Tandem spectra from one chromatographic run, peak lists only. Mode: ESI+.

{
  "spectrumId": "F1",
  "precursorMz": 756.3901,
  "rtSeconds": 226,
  "mz_array": [756.3898, 116.0704, 311.1660, 657.3260, 398.1761, 254.1400, 499.2371, 754.4058, 592.3180, 603.2608, 479.7823, 397.2084, 155.0835, 376.2254, 487.2359, 551.3188, 183.1517, 203.1387],
  "intensity_array": [999, 237, 228, 177, 173, 169, 167, 155, 153, 140, 138, 134, 132, 131, 131, 131, 129, 129]
}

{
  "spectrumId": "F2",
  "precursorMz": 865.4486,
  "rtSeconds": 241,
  "mz_array": [544.2822, 599.3240, 617.3260, 698.3787, 699.3922, 600.3250, 213.1213, 419.2284, 589.3319, 278.1466, 716.3905, 244.1279, 847.4446, 657.3563, 94.8958, 526.2721, 301.1583, 658.3882],
  "intensity_array": [999, 487, 460, 298, 262, 199, 193, 193, 189, 187, 185, 178, 174, 168, 149, 149, 143, 143]
}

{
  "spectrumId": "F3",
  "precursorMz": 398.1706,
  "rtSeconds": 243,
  "mz_array": [227.1178, 255.1110, 228.1209, 158.0577, 232.0643, 188.0866, 209.1092, 213.1121, 227.1543, 296.1320, 153.8421, 251.1476, 153.9975, 185.0543, 205.9115, 229.1602, 202.1039, 362.1767],
  "intensity_array": [999, 121, 121, 77, 75, 73, 73, 73, 71, 70, 70, 70, 69, 69, 69, 67, 64, 63]
}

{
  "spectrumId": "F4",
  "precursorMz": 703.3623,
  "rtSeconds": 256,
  "mz_array": [703.3623, 606.3139, 482.2028, 248.1015, 457.1480, 247.1310, 436.2300, 526.2834, 510.1237, 335.0098, 188.1415, 701.8075, 261.1058, 370.1430, 390.2119, 185.1621, 451.2337, 468.2230],
  "intensity_array": [999, 200, 194, 179, 179, 175, 175, 168, 162, 153, 151, 151, 149, 149, 147, 145, 145, 145]
}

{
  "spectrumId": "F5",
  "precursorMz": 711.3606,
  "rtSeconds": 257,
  "mz_array": [428.2135, 429.2206, 294.1759, 323.1731, 331.1624, 385.7021, 546.2770, 576.2918, 226.1180, 391.2292, 698.3994, 707.8472, 673.3419, 217.0788, 546.7802, 709.3529, 244.1267, 411.1875],
  "intensity_array": [999, 378, 270, 221, 207, 201, 195, 190, 189, 174, 169, 166, 157, 153, 148, 142, 141, 139]
}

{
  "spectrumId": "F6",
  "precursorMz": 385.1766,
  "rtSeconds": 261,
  "mz_array": [385.1755, 255.1155, 367.1659, 301.1194, 120.0820, 283.1077, 255.0650, 312.1055, 131.0020, 127.0437, 183.0657, 250.0806, 87.0384, 295.1407, 110.0694, 126.0776, 274.1189, 241.1117],
  "intensity_array": [999, 211, 160, 149, 143, 133, 99, 97, 71, 65, 65, 63, 61, 60, 59, 59, 59, 58]
}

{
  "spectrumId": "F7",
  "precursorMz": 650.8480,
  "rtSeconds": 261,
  "mz_array": [230.1128, 463.2539, 594.3236, 399.1981, 231.1176, 647.2968, 136.0748, 365.2234, 511.2545, 561.3007, 512.2843, 202.1292, 300.1881, 337.2306, 102.0957, 244.1835, 473.2508, 133.0657],
  "intensity_array": [999, 391, 329, 297, 244, 227, 224, 219, 204, 199, 192, 189, 184, 182, 177, 177, 174, 172]
}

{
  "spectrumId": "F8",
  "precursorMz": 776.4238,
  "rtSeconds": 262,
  "mz_array": [245.1129, 725.4175, 726.4176, 584.3309, 331.1596, 707.4062, 626.3529, 230.1131, 428.2122, 213.1221, 583.3228, 470.2413, 385.1797, 395.2614, 708.3893, 82.9317, 360.1704, 555.3118],
  "intensity_array": [999, 446, 259, 237, 179, 173, 158, 155, 146, 142, 136, 131, 125, 120, 116, 111, 105, 105]
}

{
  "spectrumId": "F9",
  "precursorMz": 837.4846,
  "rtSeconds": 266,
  "mz_array": [593.3625, 837.4835, 365.2182, 366.2164, 312.1893, 510.1576, 229.1530, 411.2845, 616.3348, 682.8282, 594.3708, 595.3782, 341.1822, 399.2508, 227.1269, 624.0729, 270.1821, 245.1168],
  "intensity_array": [999, 565, 463, 337, 292, 292, 276, 254, 250, 241, 238, 235, 228, 225, 222, 222, 218, 209]
}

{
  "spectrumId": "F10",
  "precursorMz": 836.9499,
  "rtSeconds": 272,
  "mz_array": [344.1803, 725.4241, 345.1863, 726.4204, 836.9464, 472.2459, 707.4008, 626.3496, 331.1567, 230.1152, 727.4246, 231.1086, 397.2387, 496.3102, 583.3213, 584.3149, 827.9548, 221.0983],
  "intensity_array": [999, 987, 463, 403, 316, 276, 271, 255, 229, 221, 186, 180, 174, 167, 165, 161, 127, 125]
}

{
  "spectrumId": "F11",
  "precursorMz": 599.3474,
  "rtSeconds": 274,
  "mz_array": [473.2749, 474.2773, 296.1966, 395.2672, 197.1241, 331.1621, 213.0815, 116.0680, 213.1234, 376.2212, 230.1131, 560.2697, 244.1308, 572.3460, 597.3015, 129.1023, 348.0727, 392.1847],
  "intensity_array": [999, 554, 359, 341, 336, 303, 278, 268, 250, 235, 233, 233, 225, 223, 197, 192, 190, 190]
}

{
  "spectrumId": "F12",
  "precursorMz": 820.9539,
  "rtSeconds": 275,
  "mz_array": [360.1922, 361.1968, 626.3469, 200.1359, 344.1837, 230.1074, 707.8804, 228.1080, 634.4011, 598.3640, 345.1821, 221.0329, 725.4149, 653.8351, 215.1468, 707.3854, 506.7739, 818.9346],
  "intensity_array": [999, 399, 261, 242, 230, 218, 214, 185, 183, 176, 169, 161, 161, 159, 157, 157, 154, 145]
}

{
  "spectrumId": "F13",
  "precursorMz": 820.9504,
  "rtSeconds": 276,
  "mz_array": [360.1894, 707.3961, 361.1965, 708.3804, 296.7002, 455.2787, 525.7396, 200.1444, 245.1289, 461.2024, 183.1465, 282.1753, 345.1822, 492.1708, 699.3838, 196.9456, 228.1369, 381.6623],
  "intensity_array": [999, 224, 213, 152, 138, 132, 108, 106, 106, 106, 105, 105, 102, 100, 100, 98, 98, 98]
}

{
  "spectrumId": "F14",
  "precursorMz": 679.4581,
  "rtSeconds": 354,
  "mz_array": [679.4594, 166.9796, 313.9729, 434.0348, 541.1753, 622.8820, 588.1152, 329.1184, 408.8251, 506.8227, 571.0016, 642.8707, 557.2196, 485.0910, 587.1995, 291.2158, 427.1377, 441.0164],
  "intensity_array": [999, 90, 84, 84, 84, 84, 78, 76, 75, 75, 75, 75, 74, 72, 72, 71, 71, 71]
}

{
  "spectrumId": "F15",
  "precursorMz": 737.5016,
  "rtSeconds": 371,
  "mz_array": [737.4993, 437.1914, 438.1988, 325.3223, 231.1204, 544.2416, 522.3447, 623.9249, 326.7500, 599.0471, 143.1152, 713.9921, 471.1990, 484.9426, 316.1610, 205.0452, 323.1771, 358.8701],
  "intensity_array": [999, 411, 156, 136, 108, 106, 102, 102, 100, 100, 98, 98, 95, 95, 91, 88, 88, 86]
}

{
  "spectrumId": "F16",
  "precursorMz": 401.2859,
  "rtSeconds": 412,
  "mz_array": [401.2866, 297.2963, 296.2926, 130.9998, 324.2287, 197.0098, 395.1292, 314.1283, 149.0157, 281.1644, 185.0887, 236.9626, 157.8750, 164.9209, 262.1309, 278.9654, 355.1703, 285.1821],
  "intensity_array": [999, 149, 126, 112, 108, 107, 100, 97, 95, 93, 85, 82, 79, 79, 72, 72, 72, 69]
}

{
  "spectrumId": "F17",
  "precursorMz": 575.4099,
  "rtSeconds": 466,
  "mz_array": [575.4080, 356.8314, 452.8593, 107.0864, 180.1001, 406.2206, 379.2267, 249.1601, 312.9627, 306.0207, 426.2506, 143.1151, 565.4619, 215.0416, 505.0296, 135.0048, 175.0286, 217.0695],
  "intensity_array": [999, 150, 131, 118, 118, 116, 115, 113, 111, 105, 103, 101, 101, 100, 100, 90, 88, 86]
}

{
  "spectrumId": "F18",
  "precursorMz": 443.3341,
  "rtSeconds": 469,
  "mz_array": [443.3320, 102.0936, 211.0866, 341.3347, 340.3175, 401.2476, 103.0983, 207.1311, 175.0301, 284.2660, 82.9443, 205.9426, 191.0203, 384.3463, 441.3254, 176.0652, 373.2615, 186.9158],
  "intensity_array": [999, 198, 192, 167, 162, 153, 144, 142, 140, 135, 133, 131, 126, 122, 115, 113, 110, 104]
}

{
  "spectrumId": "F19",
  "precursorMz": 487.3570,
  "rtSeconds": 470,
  "mz_array": [487.3619, 246.7464, 151.1463, 353.1941, 223.0468, 343.6945, 351.1273, 157.0838, 463.1843, 164.9281, 216.9580, 468.8060, 413.9211, 282.0845, 261.1624, 250.1901, 304.3396, 359.9585],
  "intensity_array": [999, 106, 95, 95, 92, 85, 77, 75, 75, 72, 70, 70, 69, 67, 64, 59, 59, 59]
}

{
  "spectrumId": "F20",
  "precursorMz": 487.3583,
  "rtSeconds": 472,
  "mz_array": [487.3600, 227.1659, 484.3617, 125.8655, 379.9935, 367.1263, 287.0512, 142.9605, 303.0960, 340.9362, 432.8427, 395.2451, 116.0734, 287.1388, 293.7690, 480.1819, 429.2931, 107.9707],
  "intensity_array": [999, 128, 124, 117, 115, 111, 102, 98, 95, 95, 95, 87, 84, 84, 84, 84, 82, 80]
}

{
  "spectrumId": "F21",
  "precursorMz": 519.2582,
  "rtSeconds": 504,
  "mz_array": [519.2573, 517.3558, 246.9401, 446.0988, 252.0426, 302.8814, 119.9571, 365.1709, 423.1287, 307.1124, 517.3929, 104.1100, 196.9173, 237.0386, 197.1294, 251.0383, 470.2579, 385.0634],
  "intensity_array": [999, 119, 98, 95, 94, 88, 87, 82, 81, 78, 71, 69, 69, 68, 65, 65, 65, 64]
}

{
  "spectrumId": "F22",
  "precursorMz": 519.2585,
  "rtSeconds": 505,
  "mz_array": [519.2613, 251.0497, 363.1699, 149.9781, 516.3528, 363.1418, 145.1007, 135.0049, 162.9989, 187.9937, 363.2214, 281.1942, 351.2657, 309.1763, 318.8920, 353.2731, 517.4490, 132.0096],
  "intensity_array": [999, 158, 150, 135, 132, 110, 107, 102, 98, 98, 98, 95, 91, 88, 88, 88, 88, 85]
}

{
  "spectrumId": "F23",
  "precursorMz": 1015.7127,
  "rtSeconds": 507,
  "mz_array": [685.4353, 686.4394, 687.4379, 688.4581, 353.2677, 685.5831, 422.7005, 663.4678, 350.2945, 357.1552, 687.8625, 681.9991, 758.5161, 685.5339, 703.4380, 434.2635, 452.1075, 525.0383],
  "intensity_array": [999, 500, 159, 106, 54, 42, 38, 35, 34, 34, 34, 33, 33, 32, 31, 30, 30, 30]
}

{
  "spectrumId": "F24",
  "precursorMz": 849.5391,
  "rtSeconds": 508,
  "mz_array": [519.2578, 520.2614, 353.2649, 551.4965, 190.9767, 507.2310, 401.2762, 520.1982, 350.2572, 767.3839, 465.3634, 514.9700, 457.3088, 807.3203, 812.5252, 200.0686, 426.1612, 579.2312],
  "intensity_array": [999, 306, 169, 135, 120, 110, 96, 92, 89, 84, 83, 81, 78, 78, 78, 75, 73, 73]
}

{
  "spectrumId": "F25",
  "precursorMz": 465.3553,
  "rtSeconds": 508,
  "mz_array": [465.3531, 353.2254, 311.2921, 368.3543, 177.1090, 325.2534, 337.1229, 332.1518, 186.9455, 353.2789, 134.0205, 166.9825, 458.4872, 463.3113, 209.9909, 455.1687, 339.2360, 369.3664],
  "intensity_array": [999, 348, 223, 185, 168, 158, 150, 148, 145, 145, 143, 143, 140, 130, 113, 113, 103, 90]
}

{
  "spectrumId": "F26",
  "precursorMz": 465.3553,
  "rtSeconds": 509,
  "mz_array": [465.3547, 311.2920, 102.0948, 204.0558, 368.3514, 394.3691, 98.1041, 157.0818, 184.9563, 195.1254, 184.9956, 207.9362, 168.0992, 354.2457, 412.3747, 210.0860, 425.1973, 353.2276],
  "intensity_array": [999, 196, 157, 99, 99, 88, 86, 82, 82, 82, 80, 79, 76, 75, 75, 74, 74, 72]
}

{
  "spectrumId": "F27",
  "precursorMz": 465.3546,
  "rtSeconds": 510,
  "mz_array": [465.3534, 353.2304, 368.3531, 311.2932, 354.2352, 86.1006, 89.0594, 133.0876, 356.7979, 140.0637, 120.0444, 320.2709, 351.2807, 184.1432, 102.0876, 287.2300, 184.9477, 223.1036],
  "intensity_array": [999, 143, 116, 85, 70, 60, 40, 39, 36, 35, 34, 33, 32, 31, 30, 30, 30, 30]
}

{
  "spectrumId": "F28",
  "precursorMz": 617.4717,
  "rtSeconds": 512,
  "mz_array": [287.1942, 288.2003, 353.2585, 355.1849, 289.2009, 465.3506, 399.0725, 176.0679, 166.9822, 292.0069, 158.0223, 212.0901, 373.2155, 175.0322, 174.0505, 333.1583, 375.2485, 347.7944],
  "intensity_array": [999, 300, 165, 148, 136, 130, 122, 115, 113, 112, 110, 110, 106, 105, 103, 101, 101, 100]
}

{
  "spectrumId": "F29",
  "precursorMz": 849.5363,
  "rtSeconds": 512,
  "mz_array": [519.2578, 520.2628, 274.9652, 542.1794, 573.8889, 551.5001, 611.1593, 544.4453, 518.6027, 284.9771, 305.7809, 87.0457, 281.1608, 281.8813, 345.2447, 116.0722, 424.8442, 497.3838],
  "intensity_array": [999, 478, 154, 118, 118, 116, 116, 114, 112, 109, 109, 107, 107, 107, 107, 100, 96, 90]
}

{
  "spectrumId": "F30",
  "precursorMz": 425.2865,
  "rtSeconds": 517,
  "mz_array": [425.2887, 123.1153, 159.0637, 423.1949, 228.1622, 235.0630, 286.8362, 86.9438, 96.0807, 343.2643, 84.0798, 128.9759, 225.0082, 313.1425, 371.2905, 253.1869, 315.7406, 361.2996],
  "intensity_array": [999, 91, 80, 79, 71, 71, 69, 68, 65, 64, 63, 63, 63, 60, 59, 57, 57, 57]
}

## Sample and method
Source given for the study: Homo sapiens
MS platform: maXis
Preparation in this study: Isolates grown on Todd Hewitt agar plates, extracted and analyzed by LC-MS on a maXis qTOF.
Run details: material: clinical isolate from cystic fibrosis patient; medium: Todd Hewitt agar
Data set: CF Strains Todd Hewitt Agar
Keywords: Cystic fibrosis, bacterial isolates
MassIVE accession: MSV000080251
